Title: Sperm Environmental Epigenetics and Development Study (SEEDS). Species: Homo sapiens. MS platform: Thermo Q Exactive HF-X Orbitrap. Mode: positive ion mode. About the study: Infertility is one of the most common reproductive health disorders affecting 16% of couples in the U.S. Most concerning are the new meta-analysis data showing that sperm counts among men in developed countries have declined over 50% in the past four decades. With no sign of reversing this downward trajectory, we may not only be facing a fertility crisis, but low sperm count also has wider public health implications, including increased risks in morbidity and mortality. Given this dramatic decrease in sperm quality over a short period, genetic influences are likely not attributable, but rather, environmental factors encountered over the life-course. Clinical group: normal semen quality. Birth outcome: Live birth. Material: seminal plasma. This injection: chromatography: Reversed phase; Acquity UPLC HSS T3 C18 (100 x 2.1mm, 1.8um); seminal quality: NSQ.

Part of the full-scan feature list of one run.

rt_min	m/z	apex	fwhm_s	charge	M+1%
8.84	405.1883	1.1e6	8	-	-
8.87	118.1226	2.0e7	73	-	-
8.87	166.9849	1.8e7	18	-	-
8.87	98.9842	8.7e6	6	-	-
8.87	155.0468	3.2e6	5	-	-
8.87	172.0326	2.3e6	64	-	-
8.87	350.2323	1.9e6	6	-	-
8.90	378.2637	3.0e6	5	-	-
8.90	273.1671	1.2e6	15	-	-
8.95	349.2006	9.2e6	5	1	22
8.95	331.1901	8.1e6	6	1	18
8.95	804.3726	6.5e6	5	1	26
8.95	801.3790	6.0e6	5	-	-
8.95	804.9736	3.7e6	5	-	-
8.95	290.1910	2.9e6	6	-	-
8.95	801.7801	2.6e6	6	-	-
8.95	266.1623	2.6e6	11	-	-
8.95	798.7863	1.7e6	6	-	-
8.95	461.2644	1.6e6	5	-	-
8.95	790.7850	1.4e6	6	-	-
8.95	805.7741	1.3e6	5	-	-
8.95	802.5773	1.2e6	6	-	-
8.97	232.1619	2.4e7	5	-	-
8.97	389.1931	1.0e7	8	1	19
8.97	463.3164	5.4e6	5	-	-
8.97	490.2910	1.7e6	5	-	-
8.97	801.9798	1.5e6	9	-	-
9.00	741.3585	1.8e7	6	-	-
9.00	741.1078	1.2e7	6	2	122
9.00	345.1669	8.1e6	4	-	-
9.00	741.8601	7.9e6	6	-	-
9.00	233.0783	7.8e6	4	-	-
9.00	593.0875	3.7e6	6	-	-
9.00	223.1304	2.2e6	7	-	-
9.00	213.1098	2.2e6	7	-	-
9.00	149.0598	1.7e6	4	-	-
9.00	163.0605	1.1e6	21	-	-
9.00	195.0868	1.1e6	23	-	-
9.02	246.1649	2.7e7	4	-	-
9.02	409.1896	2.1e7	4	-	-
9.02	273.1847	1.4e7	4	-	-
9.02	91.0543	2.9e6	6	-	-
9.02	95.0856	2.8e6	6	-	-
9.02	491.3228	2.4e6	6	-	-
9.02	420.2378	2.4e6	11	-	-
9.02	81.0699	2.1e6	7	-	-
9.02	481.3271	1.1e6	7	-	-
9.05	407.2665	1.4e6	10	-	-
9.07	516.2958	3.4e6	6	-	-
9.10	211.0939	1.6e7	6	-	-
9.10	300.2166	6.1e6	6	-	-
9.10	217.1433	4.6e6	5	-	-
9.10	125.0961	1.5e6	6	-	-
9.12	593.6889	2.8e7	6	-	-
9.12	472.2669	3.6e6	9	-	-
9.12	415.2637	1.2e6	6	-	-
9.15	192.9794	2.1e6	65	-	-
9.17	173.0288	1.9e7	26	-	-
9.17	134.9965	6.9e6	23	-	-
9.17	245.1534	3.0e6	5	-	-
9.17	101.0961	1.8e6	115	-	-
9.17	798.5898	1.6e6	8	-	-
9.20	345.1670	2.1e7	6	-	-
9.20	305.1745	1.5e7	6	-	-
9.20	378.1996	1.4e7	5	-	-
9.20	766.3780	5.0e6	4	-	-
9.20	766.5781	3.9e6	4	-	-
9.20	287.1639	3.7e6	7	-	-
9.20	798.9926	3.0e6	6	-	-
9.20	798.7922	2.6e6	6	-	-
9.20	799.3937	1.6e6	6	-	-
9.22	456.2413	1.6e7	4	-	-
9.22	472.2804	2.5e6	12	1	26
9.22	462.2484	1.6e6	4	-	-
9.25	411.2052	2.3e7	7	-	-
9.25	310.2010	1.3e7	4	-	-
9.25	91.0543	5.8e6	6	-	-
9.25	754.7730	5.4e6	6	-	-
9.25	145.1013	4.3e6	6	-	-
9.25	131.0856	4.0e6	6	-	-
9.25	105.0699	3.5e6	6	-	-
9.25	185.1325	3.3e6	7	-	-
9.25	259.1691	3.2e6	6	-	-
9.25	107.0856	3.0e6	7	-	-
9.25	159.1169	2.6e6	7	-	-
9.25	95.0855	2.6e6	11	-	-
9.25	129.0699	2.3e6	6	-	-
9.25	119.0856	2.1e6	10	-	-
9.25	117.0699	2.1e6	6	-	-
9.25	83.0855	1.9e6	83	-	-
9.25	262.1881	1.8e6	7	-	-
9.25	235.1302	1.4e6	11	-	-
9.25	93.0699	1.4e6	10	-	-
9.25	94.0413	1.3e6	6	-	-
9.25	133.1012	1.3e6	9	-	-
9.25	157.1012	1.2e6	9	-	-
9.25	109.0649	1.1e6	4	-	-
9.25	143.0856	1.1e6	4	-	-
9.27	405.1882	1.3e6	9	-	-
9.30	187.1329	2.1e7	7	1	10
